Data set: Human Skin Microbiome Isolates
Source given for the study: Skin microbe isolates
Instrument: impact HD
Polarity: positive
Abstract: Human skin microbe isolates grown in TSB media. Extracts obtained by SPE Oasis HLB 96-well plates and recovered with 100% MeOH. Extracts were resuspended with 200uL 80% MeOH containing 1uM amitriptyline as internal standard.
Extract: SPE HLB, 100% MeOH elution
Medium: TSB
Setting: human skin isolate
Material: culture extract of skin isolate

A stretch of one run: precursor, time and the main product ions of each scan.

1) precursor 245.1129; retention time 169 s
mz	Height
70.0317	14.1
98.0307	6.0
103.0256	6.6
120.0542	51.9
121.0574	3.6
126.0528	3.9
137.0467	4.3
148.0523	3.6
153.0428	13.3
154.0509	100.0
155.0540	6.8
172.0907	18.2
217.1165	7.1
245.1133	7.1

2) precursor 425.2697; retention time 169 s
mz	Height
70.0316	49.9
86.0657	27.0
116.0440	26.2
120.0539	44.6
129.0764	17.8
136.0511	26.8
155.0587	20.7
169.1125	91.4
183.1292	100.0
184.1324	15.0
197.1094	53.7
211.1263	90.5
215.1216	21.6
263.1255	23.2

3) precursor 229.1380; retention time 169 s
mz	Height
70.0313	100.0
71.0342	5.0
105.0404	12.1
133.0771	4.1
142.0427	4.9
143.0493	4.5
155.0381	17.1
156.0403	4.7
221.0629	4.0

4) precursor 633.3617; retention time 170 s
mz	Height
86.0656	22.2
183.1294	90.7
211.1267	100.0
242.1350	21.9
247.0928	16.8
292.1173	71.5
293.1023	61.7
310.1288	50.8
324.2183	15.3
339.1935	54.4
452.2822	20.8
520.2740	43.0
521.2770	14.4
633.3606	63.7

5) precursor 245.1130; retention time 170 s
mz	Height
70.0317	14.4
98.0303	6.3
103.0254	7.1
120.0544	50.8
121.0571	3.5
125.0453	2.9
126.0533	3.1
131.0240	3.1
153.0432	11.8
154.0509	100.0
155.0540	6.5
172.0912	21.8
217.1161	8.0
245.1135	8.1

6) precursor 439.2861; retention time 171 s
mz	Height
70.0317	17.9
86.0654	8.3
98.0306	7.4
126.0293	9.2
129.0770	2.5
183.1292	22.8
184.1324	3.2
195.0941	4.8
211.1265	14.7
212.1296	2.4
229.1386	100.0
230.1418	15.9
326.1972	70.7
327.2006	15.2

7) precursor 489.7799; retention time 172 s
mz	Height
70.0317	30.0
84.0495	27.6
116.0437	100.0
120.0542	17.7
129.0768	45.9
136.0511	27.4
169.1124	33.9
217.1164	19.8
226.1385	37.2
227.0863	44.9
240.1189	17.9
244.1142	19.5
245.1135	19.8
389.1784	20.3

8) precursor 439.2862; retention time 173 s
mz	Height
70.0316	20.5
86.0655	9.9
98.0307	8.7
126.0291	9.5
129.0770	2.5
169.1126	2.9
183.1291	21.0
184.1323	2.9
195.0939	4.3
211.1263	12.4
229.1384	100.0
230.1416	14.8
326.1970	61.1
327.2001	13.3

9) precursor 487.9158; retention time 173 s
mz	Height
70.0317	14.9
84.0494	11.2
116.0436	40.2
120.0543	13.9
129.0768	21.6
136.0510	11.5
169.1121	21.6
217.1163	13.0
226.1385	17.2
227.0862	19.3
245.1133	100.0
246.1163	15.2
263.1248	9.7
389.1793	8.6

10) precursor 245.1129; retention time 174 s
mz	Height
70.0317	14.2
98.0306	17.8
103.0257	8.9
120.0543	80.1
121.0574	5.8
126.0529	3.5
131.0241	2.8
137.0469	3.7
153.0432	13.1
154.0510	100.0
155.0539	6.2
172.0910	17.1
217.1161	6.1
245.1133	8.7

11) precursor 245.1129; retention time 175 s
mz	Height
70.0316	15.2
98.0306	17.4
103.0256	9.2
111.9992	2.9
120.0543	78.8
121.0577	5.8
126.0528	3.7
137.0465	3.3
153.0432	13.3
154.0509	100.0
155.0539	6.1
172.0912	15.5
217.1162	6.5
245.1133	8.1

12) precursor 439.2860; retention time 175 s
mz	Height
70.0317	22.9
86.0655	13.8
98.0309	8.2
126.0293	9.2
183.1293	46.7
184.1324	5.7
195.0940	4.4
211.1263	24.1
212.1301	3.2
229.1385	100.0
230.1418	15.3
272.1223	3.5
326.1972	62.9
327.2004	14.1
